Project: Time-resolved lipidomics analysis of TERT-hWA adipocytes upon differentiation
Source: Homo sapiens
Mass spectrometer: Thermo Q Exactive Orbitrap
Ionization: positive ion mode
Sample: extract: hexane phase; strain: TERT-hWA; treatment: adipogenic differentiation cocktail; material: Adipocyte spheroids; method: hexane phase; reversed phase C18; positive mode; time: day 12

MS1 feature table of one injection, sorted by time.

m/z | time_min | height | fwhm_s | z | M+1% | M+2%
374.8828 | 32.91 | 7.6e4 | 19 | - | - | -
355.0121 | 32.91 | 7.2e4 | 27 | - | - | -
376.8782 | 32.91 | 2.9e4 | 16 | - | - | -
477.9097 | 32.91 | 2.6e4 | 19 | - | - | -
478.9054 | 32.91 | 1.6e4 | 19 | - | - | -
575.8487 | 32.91 | 1.4e4 | 11 | - | - | -
508.8587 | 32.95 | 2.9e4 | 25 | - | - | -
764.8340 | 32.95 | 2.7e4 | 16 | - | - | -
277.1764 | 32.95 | 2.6e4 | 30 | - | - | -
832.8230 | 32.95 | 2.3e4 | 14 | - | - | -
520.8331 | 32.95 | 2.2e4 | 22 | - | - | -
303.8979 | 32.95 | 2.1e4 | 22 | - | - | -
712.8209 | 32.95 | 2.0e4 | 14 | - | - | -
410.9172 | 32.95 | 1.8e4 | 16 | - | - | -
724.7965 | 32.95 | 1.7e4 | 11 | - | - | -
507.8609 | 32.95 | 1.5e4 | 14 | - | - | -
630.8066 | 32.95 | 1.4e4 | 14 | - | - | -
534.8671 | 32.95 | 1.4e4 | 16 | - | - | -
272.9450 | 33.00 | 1.4e5 | 33 | 1 | 14 | 14
560.8729 | 33.00 | 6.4e4 | 22 | - | - | -
550.8523 | 33.00 | 3.8e4 | 22 | - | - | -
696.8473 | 33.00 | 3.3e4 | 22 | - | - | -
618.8398 | 33.00 | 3.0e4 | 19 | - | - | -
576.8461 | 33.00 | 2.9e4 | 19 | - | - | -
355.2871 | 33.00 | 2.7e4 | 44 | - | - | -
448.8274 | 33.00 | 2.4e4 | 25 | - | - | -
686.8266 | 33.00 | 2.3e4 | 19 | - | - | -
754.8142 | 33.00 | 2.0e4 | 16 | - | - | -
516.8151 | 33.00 | 1.9e4 | 22 | - | - | -
439.8735 | 33.00 | 1.9e4 | 16 | - | - | -
646.7936 | 33.00 | 1.8e4 | 14 | - | - | -
342.9295 | 33.00 | 1.7e4 | 19 | - | - | -
584.8028 | 33.00 | 1.7e4 | 16 | - | - | -
371.8855 | 33.00 | 1.3e4 | 22 | - | - | -
698.7932 | 33.00 | 1.3e4 | 14 | - | - | -
466.8794 | 33.00 | 1.3e4 | 19 | - | - | -
714.7805 | 33.00 | 1.2e4 | 14 | - | - | -
720.7782 | 33.00 | 1.2e4 | 11 | - | - | -
782.7640 | 33.00 | 1.1e4 | 11 | - | - | -
285.2061 | 33.00 | 9.4e3 | 60 | - | - | -
492.8854 | 33.04 | 8.2e4 | 27 | - | - | -
414.8780 | 33.04 | 4.9e4 | 25 | 1 | 18 | -
628.8600 | 33.04 | 4.3e4 | 22 | - | - | -
510.8164 | 33.04 | 4.1e4 | 22 | - | - | -
440.8709 | 33.04 | 3.7e4 | 30 | - | - | -
578.8046 | 33.04 | 2.7e4 | 19 | - | - | -
426.8432 | 33.04 | 2.5e4 | 25 | - | - | -
380.8395 | 33.04 | 2.2e4 | 30 | - | - | -
494.8315 | 33.04 | 2.0e4 | 25 | - | - | -
770.7917 | 33.04 | 2.0e4 | 16 | - | - | -
312.8520 | 33.04 | 1.9e4 | 52 | - | - | -
582.8034 | 33.04 | 1.6e4 | 22 | - | - | -
398.8917 | 33.04 | 1.3e4 | 19 | - | - | -
838.7786 | 33.04 | 1.3e4 | 11 | - | - | -
674.8547 | 33.04 | 1.2e4 | 14 | - | - | -
254.1394 | 33.04 | 1.1e4 | 47 | - | - | -
454.9136 | 33.04 | 1.1e4 | 16 | - | - | -
428.8401 | 33.04 | 9.4e3 | 14 | - | - | -
442.8281 | 33.09 | 5.2e4 | 27 | - | - | -
482.8655 | 33.09 | 3.7e4 | 27 | - | - | -
358.8548 | 33.09 | 3.2e4 | 33 | - | - | -
316.8700 | 33.09 | 3.0e4 | 33 | - | - | -
634.8185 | 33.09 | 2.9e4 | 22 | - | - | -
702.8053 | 33.09 | 2.4e4 | 22 | - | - | -
606.8667 | 33.09 | 1.7e4 | 25 | - | - | -
390.8142 | 33.09 | 1.2e4 | 25 | - | - | -
650.7912 | 33.09 | 1.2e4 | 16 | - | - | -
432.8000 | 33.09 | 1.2e4 | 25 | - | - | -
330.9038 | 33.09 | 1.1e4 | 25 | - | - | -
386.9258 | 33.09 | 1.1e4 | 22 | - | - | -
690.8309 | 33.09 | 1.0e4 | 28 | - | - | -
374.8401 | 33.13 | 6.6e4 | 33 | - | - | -
346.8894 | 33.13 | 5.7e4 | 38 | 1 | 18 | -
566.8306 | 33.13 | 4.1e4 | 30 | - | - | -
470.8920 | 33.13 | 2.8e4 | 38 | - | - | -
640.7762 | 33.13 | 1.7e4 | 22 | - | - | -
448.7849 | 33.13 | 1.3e4 | 19 | - | - | -
516.7727 | 33.13 | 1.3e4 | 16 | - | - | -
624.7951 | 33.13 | 1.2e4 | 19 | - | - | -
748.7981 | 33.13 | 1.1e4 | 11 | - | - | -
680.8104 | 33.13 | 1.1e4 | 22 | - | - | -
404.8486 | 33.13 | 1.1e4 | 25 | - | - | -
318.9383 | 33.13 | 1.1e4 | 25 | - | - | -
285.8912 | 33.13 | 1.0e4 | 49 | - | - | -
278.9016 | 33.18 | 6.5e4 | 49 | 1 | 13 | 17
572.7877 | 33.18 | 2.3e4 | 25 | - | - | -
538.8790 | 33.18 | 2.2e4 | 30 | - | - | -
708.7628 | 33.18 | 1.2e4 | 16 | - | - | -
546.7541 | 33.18 | 9.6e3 | 38 | - | - | -
402.9035 | 33.22 | 3.8e4 | 52 | 1 | 27 | -
270.9717 | 33.22 | 3.2e4 | 66 | - | - | -
420.8337 | 33.22 | 2.1e4 | 27 | - | - | -
612.8230 | 33.22 | 1.6e4 | 33 | - | - | -
696.7878 | 33.22 | 1.3e4 | 33 | - | - | -
436.8550 | 33.22 | 1.2e4 | 55 | - | - | -
578.7444 | 33.22 | 1.1e4 | 52 | - | - | -
352.8463 | 33.27 | 3.2e4 | 49 | - | - | -
510.7563 | 33.27 | 1.8e4 | 90 | - | - | -
408.8606 | 33.27 | 1.8e4 | 38 | - | - | -
482.8041 | 33.27 | 1.3e4 | 30 | - | - | -
